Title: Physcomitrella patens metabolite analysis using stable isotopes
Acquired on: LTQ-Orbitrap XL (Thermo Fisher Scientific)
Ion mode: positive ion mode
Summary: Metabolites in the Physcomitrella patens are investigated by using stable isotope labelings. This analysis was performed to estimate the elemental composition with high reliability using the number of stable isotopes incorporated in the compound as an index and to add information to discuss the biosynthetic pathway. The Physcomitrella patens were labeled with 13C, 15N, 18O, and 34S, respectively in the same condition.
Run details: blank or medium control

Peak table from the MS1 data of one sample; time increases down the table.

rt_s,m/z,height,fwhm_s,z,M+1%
455,241.050,4.7e4,58,-,-
455,259.061,1.8e4,53,-,-
460,172.977,1.2e5,23,-,-
467,279.004,5.2e4,73,-,-
470,141.959,2.8e5,31,-,-
473,237.977,1.4e4,275,-,-
475,250.991,1.7e4,160,-,-
481,171.149,1.1e5,13,-,-
483,186.956,6.4e4,26,1,5
486,195.088,1.7e5,42,-,-
499,141.959,2.6e5,10,-,-
507,141.959,2.8e5,21,-,-
507,171.149,1.1e5,24,-,-
533,141.959,2.6e5,11,-,-
536,180.159,2.4e4,16,-,-
538,141.959,2.8e5,32,-,-
538,135.102,3.8e4,13,-,-
546,141.959,2.6e5,32,-,-
549,195.088,1.7e5,47,-,-
549,255.232,1.5e4,689,-,-
586,141.959,2.9e5,24,-,-
586,195.088,1.6e5,26,-,-
596,141.959,3.1e5,53,-,-
596,195.088,1.7e5,13,-,-
599,118.943,5.5e4,34,-,-
599,227.035,3.3e4,364,-,-
607,159.969,3.6e4,301,-,-
609,118.943,6.7e4,18,1,3
609,209.964,5.2e4,134,-,-
609,187.964,2.3e4,152,-,-
609,163.940,1.6e4,52,-,-
609,164.948,1.4e4,32,-,-
612,191.954,4.1e4,184,-,-
612,113.133,3.4e4,583,-,-
612,179.070,3.3e4,84,-,-
612,146.938,3.3e4,42,-,-
612,133.086,2.9e4,231,-,-
612,154.159,2.5e4,318,-,-
612,129.127,2.5e4,270,1,10
612,136.953,2.1e4,47,-,-
